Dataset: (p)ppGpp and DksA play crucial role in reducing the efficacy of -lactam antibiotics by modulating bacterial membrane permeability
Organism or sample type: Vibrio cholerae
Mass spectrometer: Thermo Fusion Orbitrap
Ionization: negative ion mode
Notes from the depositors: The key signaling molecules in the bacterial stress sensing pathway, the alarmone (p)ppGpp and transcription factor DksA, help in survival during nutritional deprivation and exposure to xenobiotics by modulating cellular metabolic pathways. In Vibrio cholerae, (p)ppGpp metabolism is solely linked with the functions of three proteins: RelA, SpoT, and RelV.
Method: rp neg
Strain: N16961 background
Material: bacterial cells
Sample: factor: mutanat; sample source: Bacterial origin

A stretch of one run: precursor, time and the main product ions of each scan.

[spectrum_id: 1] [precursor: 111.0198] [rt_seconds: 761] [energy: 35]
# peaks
- 53.0911:73
- 53.9690:70
- 62.1903:71
- 70.4559:76
- 70.8988:69
- 76.2570:77
- 77.6938:65
- 78.9586:100
- 92.3799:73

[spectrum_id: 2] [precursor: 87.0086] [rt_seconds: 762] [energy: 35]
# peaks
- 53.4964:95
- 53.7656:92
- 53.8515:91
- 54.0262:92
- 63.8010:95
- 64.4652:100

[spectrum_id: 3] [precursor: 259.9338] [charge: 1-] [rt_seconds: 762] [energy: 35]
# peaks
- 56.0656:16
- 61.9881:100
- 134.9451:20
- 153.2026:19
- 178.1914:16
- 186.1827:20
- 191.9460:56
- 204.1595:18
- 217.0912:18
- 242.1008:16

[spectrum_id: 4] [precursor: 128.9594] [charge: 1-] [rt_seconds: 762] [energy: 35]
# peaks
- 61.3165:95
- 88.9782:100

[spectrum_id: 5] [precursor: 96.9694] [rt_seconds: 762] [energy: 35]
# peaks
- 78.9588:100
- 79.9570:43
- 81.9412:10

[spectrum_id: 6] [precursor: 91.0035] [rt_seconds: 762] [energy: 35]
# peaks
- 51.4825:91
- 64.3324:100
- 64.7633:88
- 67.4730:89
- 77.7067:83

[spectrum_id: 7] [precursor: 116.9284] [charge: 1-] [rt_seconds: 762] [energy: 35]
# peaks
- 55.0633:5
- 73.0290:15
- 99.9255:100
- 116.9282:74

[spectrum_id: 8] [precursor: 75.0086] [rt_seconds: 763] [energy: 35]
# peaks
- 54.3117:22
- 55.2505:21
- 65.3794:18
- 65.9355:20
- 66.1227:20
- 75.0084:100

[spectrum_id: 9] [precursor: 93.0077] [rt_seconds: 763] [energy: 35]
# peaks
- 59.4162:82
- 78.7320:100
- 81.0151:89
- 87.5597:83

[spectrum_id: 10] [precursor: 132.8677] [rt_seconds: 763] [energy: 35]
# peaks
- 56.2874:16
- 81.7813:18
- 93.0579:18
- 115.9203:23
- 132.8676:100

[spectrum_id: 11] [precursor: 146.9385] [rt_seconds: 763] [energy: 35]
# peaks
- 61.9881:100

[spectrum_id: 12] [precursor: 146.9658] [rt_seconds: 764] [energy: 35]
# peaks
- 61.9881:100

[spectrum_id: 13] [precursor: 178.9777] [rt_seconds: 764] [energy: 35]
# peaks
- 78.0207:5
- 79.9064:6
- 90.9978:100
- 94.9926:7
- 118.0227:5
- 134.9876:77
- 160.8665:5
- 178.9771:12

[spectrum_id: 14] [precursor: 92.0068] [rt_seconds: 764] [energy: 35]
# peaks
- 52.0589:89
- 58.0351:74
- 61.9486:94
- 66.9776:82
- 66.9796:82
- 67.0613:92
- 67.9886:83
- 75.0675:100
- 76.0068:80
- 80.9354:91
- 82.1127:81
- 85.9941:89
- 87.8993:75
- 88.9912:78

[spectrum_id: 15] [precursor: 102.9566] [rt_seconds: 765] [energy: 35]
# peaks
- 53.9663:71
- 73.3411:77
- 75.4544:78
- 90.3373:100
- 95.8932:80
- 97.3042:75

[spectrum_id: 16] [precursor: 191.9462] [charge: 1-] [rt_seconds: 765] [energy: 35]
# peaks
- 58.5404:8
- 58.8666:9
- 60.8211:9
- 61.9881:100
- 75.2195:8
- 81.3332:10
- 99.2126:8
- 102.2092:8
- 106.2763:8
- 110.4721:10
- 130.1880:9
- 147.5223:9
- 167.5327:9
- 180.5244:9

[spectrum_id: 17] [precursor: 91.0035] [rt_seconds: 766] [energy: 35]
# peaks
- 57.6611:98
- 59.0223:100
- 61.5406:99
- 61.6730:95
- 62.1557:82
- 64.9182:93
- 68.0605:86
- 70.4333:80
- 73.3546:92
- 74.3806:91

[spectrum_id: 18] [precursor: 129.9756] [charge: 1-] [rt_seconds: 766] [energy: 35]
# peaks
- 61.9881:100

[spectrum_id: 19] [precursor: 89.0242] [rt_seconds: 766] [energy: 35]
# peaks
- 51.3446:16
- 55.1071:16
- 64.6409:16
- 65.8285:16
- 71.7187:19
- 89.0241:100

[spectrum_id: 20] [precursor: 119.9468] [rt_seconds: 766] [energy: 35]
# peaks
- 57.1077:6
- 61.9881:100
- 71.5151:7
- 84.4408:6
- 105.6144:7
- 108.3848:7
- 109.8737:7
- 117.8580:7

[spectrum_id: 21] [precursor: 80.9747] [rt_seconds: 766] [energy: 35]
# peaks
- 57.8420:87
- 71.0281:100
- 72.8194:86

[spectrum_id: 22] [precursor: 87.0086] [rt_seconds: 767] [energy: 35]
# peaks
- 50.1757:80
- 50.4130:79
- 52.5081:79
- 53.0427:84
- 54.5310:71
- 54.5690:82
- 63.3713:85
- 65.0330:100
- 67.1645:82
- 76.1328:86
- 83.1361:82
- 83.6898:95

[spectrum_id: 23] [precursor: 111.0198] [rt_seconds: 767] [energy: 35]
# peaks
- 78.9587:100
- 95.0106:83
- 102.0646:77
- 104.0520:76

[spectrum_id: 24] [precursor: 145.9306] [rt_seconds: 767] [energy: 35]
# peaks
- 52.1782:23
- 53.6396:16
- 58.4021:18
- 61.9881:100
- 68.2653:15
- 71.5946:18
- 72.3676:18
- 99.7778:18
- 99.9763:20
- 137.9352:17

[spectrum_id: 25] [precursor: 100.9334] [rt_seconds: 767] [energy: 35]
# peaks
- 51.8246:93
- 58.0276:100

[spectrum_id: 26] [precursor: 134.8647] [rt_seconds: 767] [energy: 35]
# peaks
- 57.9841:30
- 89.0239:100
- 90.0522:37
- 134.8649:99

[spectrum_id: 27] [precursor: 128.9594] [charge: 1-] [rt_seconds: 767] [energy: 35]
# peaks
- 77.3213:98
- 83.7838:90
- 95.8546:94
- 107.5697:100
- 110.3333:87
- 119.9698:94

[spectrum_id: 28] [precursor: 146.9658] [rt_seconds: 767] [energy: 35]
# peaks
- 61.9881:100

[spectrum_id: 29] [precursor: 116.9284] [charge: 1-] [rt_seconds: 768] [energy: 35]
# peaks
- 59.0134:7
- 73.0293:29
- 99.9255:100
- 108.8847:6
- 116.9281:76

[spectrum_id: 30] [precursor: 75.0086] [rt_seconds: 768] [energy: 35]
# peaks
- 53.7745:20
- 58.7540:19
- 66.2270:21
- 69.2406:24
- 75.0085:100

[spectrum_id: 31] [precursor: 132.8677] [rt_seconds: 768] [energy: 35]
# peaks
- 51.8226:23
- 75.2823:22
- 75.7170:24
- 87.3184:24
- 89.6582:24
- 91.7837:27
- 109.7085:27
- 117.5974:25
- 132.8674:100

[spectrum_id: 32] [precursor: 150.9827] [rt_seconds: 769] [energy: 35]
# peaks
- 51.0643:70
- 76.9596:67
- 106.9927:100
- 135.9411:77

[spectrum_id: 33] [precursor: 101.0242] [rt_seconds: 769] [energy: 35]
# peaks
- 50.8154:81
- 51.0107:78
- 61.7476:84
- 68.0979:96
- 71.7892:84
- 73.9482:81
- 95.3921:100
- 95.4813:85

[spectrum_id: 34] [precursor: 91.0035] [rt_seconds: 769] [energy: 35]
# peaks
- 50.0127:93
- 58.3364:77
- 59.9553:94
- 61.4654:98
- 65.4608:80
- 70.7599:100
- 76.7906:85
- 79.3593:87
- 86.5516:88

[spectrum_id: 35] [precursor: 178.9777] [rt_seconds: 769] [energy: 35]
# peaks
- 59.9252:5
- 73.9324:5
- 90.9979:98
- 94.9926:9
- 134.9876:100
- 152.8706:4
- 173.0534:5
- 178.9778:7

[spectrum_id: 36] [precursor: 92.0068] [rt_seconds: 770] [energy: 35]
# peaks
- 56.6857:76
- 57.1818:77
- 75.2988:76
- 83.0124:100
- 83.4323:70

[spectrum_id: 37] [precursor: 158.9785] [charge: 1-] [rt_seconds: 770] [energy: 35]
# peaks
- 54.0113:9
- 92.0839:12
- 102.9885:100
- 130.9832:74

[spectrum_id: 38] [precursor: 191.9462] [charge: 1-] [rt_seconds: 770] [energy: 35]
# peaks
- 55.5420:8
- 58.4610:8
- 60.7043:9
- 61.4760:9
- 61.9881:100
- 65.2570:8
- 71.2238:8
- 71.3993:9
- 74.8061:9
- 90.2020:9
- 115.0212:8
- 136.2095:9

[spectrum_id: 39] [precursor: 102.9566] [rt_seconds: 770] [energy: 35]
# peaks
- 51.6197:92
- 53.5769:81
- 54.2695:100
- 68.5592:82
- 74.7410:93
- 81.7101:93

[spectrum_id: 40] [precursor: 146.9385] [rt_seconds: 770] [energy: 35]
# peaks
- 61.9881:100

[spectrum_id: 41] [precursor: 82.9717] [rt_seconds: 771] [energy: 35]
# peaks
- 64.5618:86
- 64.8201:100
- 78.3984:88

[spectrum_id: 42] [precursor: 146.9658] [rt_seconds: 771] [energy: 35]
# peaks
- 61.9881:100

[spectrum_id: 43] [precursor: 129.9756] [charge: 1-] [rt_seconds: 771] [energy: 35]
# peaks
- 61.9881:100

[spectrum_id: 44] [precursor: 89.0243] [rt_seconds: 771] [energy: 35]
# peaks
- 60.3985:17
- 72.9948:17
- 74.8362:17
- 76.7544:18
- 81.6634:17
- 89.0241:100

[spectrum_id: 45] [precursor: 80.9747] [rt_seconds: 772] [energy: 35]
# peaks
- 59.5113:97
- 62.1880:100
- 65.4975:82
- 66.9238:88
- 76.5015:85

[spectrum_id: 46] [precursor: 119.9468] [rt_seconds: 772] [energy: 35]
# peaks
- 50.2421:7
- 58.8750:8
- 59.7466:7
- 61.9881:100
- 63.9450:6
- 65.2372:7
- 68.3301:7
- 80.6915:7
- 99.4221:8

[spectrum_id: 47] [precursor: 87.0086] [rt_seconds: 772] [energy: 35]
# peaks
- 50.5981:96
- 51.5486:86
- 68.2225:100
- 71.7771:98
- 73.0734:89
- 79.1870:86
- 83.9141:98

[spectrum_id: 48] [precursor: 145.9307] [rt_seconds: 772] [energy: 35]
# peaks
- 61.9881:100
- 80.9346:19
- 86.0103:20
- 127.0711:18

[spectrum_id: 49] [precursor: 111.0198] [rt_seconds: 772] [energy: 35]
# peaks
- 55.4697:68
- 55.5296:63
- 61.2080:78
- 61.5617:62
- 64.7096:69
- 67.3141:74
- 74.0551:63
- 82.1966:68
- 96.8239:70
- 106.1696:81
- 111.0197:100

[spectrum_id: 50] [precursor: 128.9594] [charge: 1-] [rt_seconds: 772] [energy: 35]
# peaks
- 53.4854:94
- 61.4818:94
- 71.4068:98
- 71.4992:100
- 76.8057:99

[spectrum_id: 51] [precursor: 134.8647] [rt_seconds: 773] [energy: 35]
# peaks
- 89.0241:55
- 96.9615:22
- 103.9490:25
- 134.8650:100

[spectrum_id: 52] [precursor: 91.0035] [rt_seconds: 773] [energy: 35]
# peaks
- 57.1529:78
- 58.2976:100
- 59.9972:86
- 72.2678:80
- 81.7068:81
- 82.1451:78
- 85.4869:77

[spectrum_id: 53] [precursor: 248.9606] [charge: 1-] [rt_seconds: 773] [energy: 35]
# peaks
- 91.0622:7
- 112.9853:100
- 112.9895:14
- 184.8024:7
- 215.2743:7

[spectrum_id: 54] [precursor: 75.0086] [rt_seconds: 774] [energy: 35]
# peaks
- 57.1955:16
- 57.5363:19
- 58.6745:17
- 59.9723:18
- 60.4258:17
- 66.6415:20
- 75.0085:100

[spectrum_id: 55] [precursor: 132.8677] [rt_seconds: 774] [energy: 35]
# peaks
- 75.9397:15
- 108.8901:18
- 110.0374:20
- 132.8676:100

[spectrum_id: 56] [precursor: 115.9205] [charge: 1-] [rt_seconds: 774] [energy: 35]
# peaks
- 50.6875:66
- 62.4693:62
- 68.6440:54
- 71.7820:56
- 72.1322:71
- 75.3051:52
- 92.4536:68
- 97.5531:61
- 106.3386:66
- 115.9201:100

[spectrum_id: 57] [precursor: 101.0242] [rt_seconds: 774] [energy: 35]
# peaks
- 57.9405:84
- 67.8121:100
- 68.1452:84
- 73.9398:84
- 78.3857:88

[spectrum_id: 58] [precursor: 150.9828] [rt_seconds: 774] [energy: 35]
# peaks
- 63.0027:44
- 106.9926:100
- 113.1314:40
- 143.9755:38

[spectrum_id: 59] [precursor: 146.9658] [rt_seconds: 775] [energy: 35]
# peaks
- 61.9881:100

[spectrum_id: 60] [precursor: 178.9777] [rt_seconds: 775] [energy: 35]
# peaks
- 90.9978:85
- 94.9926:5
- 134.9877:100
- 178.9776:10

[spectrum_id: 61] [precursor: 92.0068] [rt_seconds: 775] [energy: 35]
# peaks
- 51.0154:100
- 52.9252:84
- 54.4566:79
- 85.1605:79

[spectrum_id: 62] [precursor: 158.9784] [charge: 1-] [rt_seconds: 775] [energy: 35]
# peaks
- 68.9953:16
- 91.9667:13
- 102.9884:100
- 130.9834:83
- 134.0531:12

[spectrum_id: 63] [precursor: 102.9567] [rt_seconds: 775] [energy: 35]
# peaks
- 56.7673:90
- 57.9232:76
- 75.2399:87
- 86.3031:100
- 93.6782:85

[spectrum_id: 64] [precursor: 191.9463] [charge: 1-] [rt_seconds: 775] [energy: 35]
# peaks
- 61.9880:100
- 71.8892:9
- 73.0983:10
- 74.9820:11
- 146.0957:10
- 165.9478:9

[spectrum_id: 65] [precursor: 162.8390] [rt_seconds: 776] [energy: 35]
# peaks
- 51.9279:49
- 61.9879:100
- 65.9926:52
- 79.9620:56
- 118.9923:46
- 132.0359:47
- 162.8386:79

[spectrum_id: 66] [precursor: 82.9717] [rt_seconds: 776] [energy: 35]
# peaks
- 50.5987:100
- 51.3780:94
- 58.6773:84
- 76.5227:96

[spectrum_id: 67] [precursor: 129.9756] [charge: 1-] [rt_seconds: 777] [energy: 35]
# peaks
- 61.9881:100

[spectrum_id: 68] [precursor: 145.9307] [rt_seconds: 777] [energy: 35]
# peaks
- 52.5101:24
- 54.7788:23
- 56.2211:24
- 58.4752:22
- 61.9879:100
- 72.3308:28
- 140.6280:25

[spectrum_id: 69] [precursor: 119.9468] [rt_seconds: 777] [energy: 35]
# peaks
- 61.9881:100
- 73.8063:8
- 77.4865:8
- 79.0182:8
- 87.3656:7
- 88.3522:6
- 102.9300:7

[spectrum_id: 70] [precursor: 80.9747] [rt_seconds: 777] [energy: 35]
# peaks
- 61.5600:100
- 65.4169:100
- 76.2592:94

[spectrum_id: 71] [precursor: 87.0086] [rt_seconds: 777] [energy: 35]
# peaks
- 52.7096:90
- 59.9435:93
- 63.1964:89
- 64.7477:91
- 67.6137:84
- 76.8611:84
- 79.0419:100
- 87.0084:96

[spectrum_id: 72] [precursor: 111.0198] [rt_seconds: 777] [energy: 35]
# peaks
- 50.2601:76
- 51.1199:78
- 58.8635:85
- 62.4394:94
- 64.5472:75
- 67.6554:83
- 73.4189:79
- 78.9586:82
- 79.2938:72
- 81.2934:78
- 85.1782:87
- 105.4808:93
- 109.4972:80
- 111.0194:100

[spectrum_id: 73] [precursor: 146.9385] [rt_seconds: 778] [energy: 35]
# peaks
- 61.9881:100

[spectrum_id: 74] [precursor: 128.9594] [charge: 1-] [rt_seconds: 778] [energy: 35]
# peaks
- 53.3615:92
- 54.1610:88
- 67.7655:88
- 85.2504:90
- 91.0812:88
- 112.6141:100

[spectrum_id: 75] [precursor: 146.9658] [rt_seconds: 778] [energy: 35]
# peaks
- 61.9881:100

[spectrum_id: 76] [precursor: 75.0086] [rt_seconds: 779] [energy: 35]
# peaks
- 50.8689:17
- 51.5605:16
- 72.2122:17
- 75.0085:100

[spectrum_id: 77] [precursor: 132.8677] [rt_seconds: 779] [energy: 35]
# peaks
- 50.7022:35
- 51.6770:42
- 52.0962:37
- 52.7317:38
- 53.7691:32
- 64.9830:37
- 80.5906:38
- 114.0798:38
- 132.8674:100

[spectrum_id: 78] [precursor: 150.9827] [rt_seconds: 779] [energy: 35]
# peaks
- 56.0358:40
- 63.0028:100
- 106.9926:64
- 129.8257:42

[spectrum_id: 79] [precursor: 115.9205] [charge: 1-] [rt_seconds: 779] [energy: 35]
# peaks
- 73.0703:42
- 91.0370:42
- 99.9253:100
- 115.9204:71

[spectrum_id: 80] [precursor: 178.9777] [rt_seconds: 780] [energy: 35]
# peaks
- 90.9978:100
- 94.9930:8
- 134.9877:95
- 178.9775:9

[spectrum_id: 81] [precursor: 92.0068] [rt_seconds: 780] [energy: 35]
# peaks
- 52.5218:83
- 53.1874:87
- 55.8374:82
- 73.9445:100
- 78.0501:89

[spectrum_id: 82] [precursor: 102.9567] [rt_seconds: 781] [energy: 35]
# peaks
- 52.7850:89
- 59.7681:100
- 62.6542:74
- 75.0438:74

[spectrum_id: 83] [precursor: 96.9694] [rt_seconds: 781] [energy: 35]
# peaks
- 57.2795:9
- 62.3852:7
- 62.4841:8
- 78.9587:100
- 79.7463:8
- 79.9571:58
- 84.4201:8

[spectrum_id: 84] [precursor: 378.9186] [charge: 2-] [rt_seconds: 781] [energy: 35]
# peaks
- 95.9222:9
- 114.6533:9
- 145.1908:9
- 146.9607:23
- 174.9558:100
- 239.8379:9
- 242.9433:18
- 243.5629:11
- 260.0698:9
- 343.7477:9
- 410.8762:9
- 416.7025:10
- 492.2035:10
- 711.9399:10

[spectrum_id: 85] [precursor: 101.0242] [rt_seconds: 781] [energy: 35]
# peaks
- 54.4358:84
- 55.3322:84
- 58.2735:90
- 60.4456:93
- 71.7471:100
- 99.5049:82

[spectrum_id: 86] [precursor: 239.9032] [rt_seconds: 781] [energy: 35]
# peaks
- 54.9057:70
- 69.0145:66
- 149.9853:95
- 150.0005:78
- 150.0072:100

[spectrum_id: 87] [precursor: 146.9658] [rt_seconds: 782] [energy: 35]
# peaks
- 61.9881:100

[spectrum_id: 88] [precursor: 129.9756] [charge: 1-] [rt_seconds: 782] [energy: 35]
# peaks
- 61.9881:100

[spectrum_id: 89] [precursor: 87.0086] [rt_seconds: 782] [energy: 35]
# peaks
- 60.0808:84
- 61.3481:87
- 80.2518:100

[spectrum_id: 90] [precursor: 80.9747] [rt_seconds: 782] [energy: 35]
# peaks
- 57.1624:91
- 57.3480:89
- 59.7190:100
- 68.3405:97

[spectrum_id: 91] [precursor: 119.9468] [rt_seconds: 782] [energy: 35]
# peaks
- 51.7674:8
- 56.6079:9
- 57.5350:9
- 61.9880:100
- 66.3484:8
- 67.4101:8
- 69.7676:10
- 91.0180:8
- 94.1902:8
- 95.7620:8
- 96.3977:8
- 113.9203:9
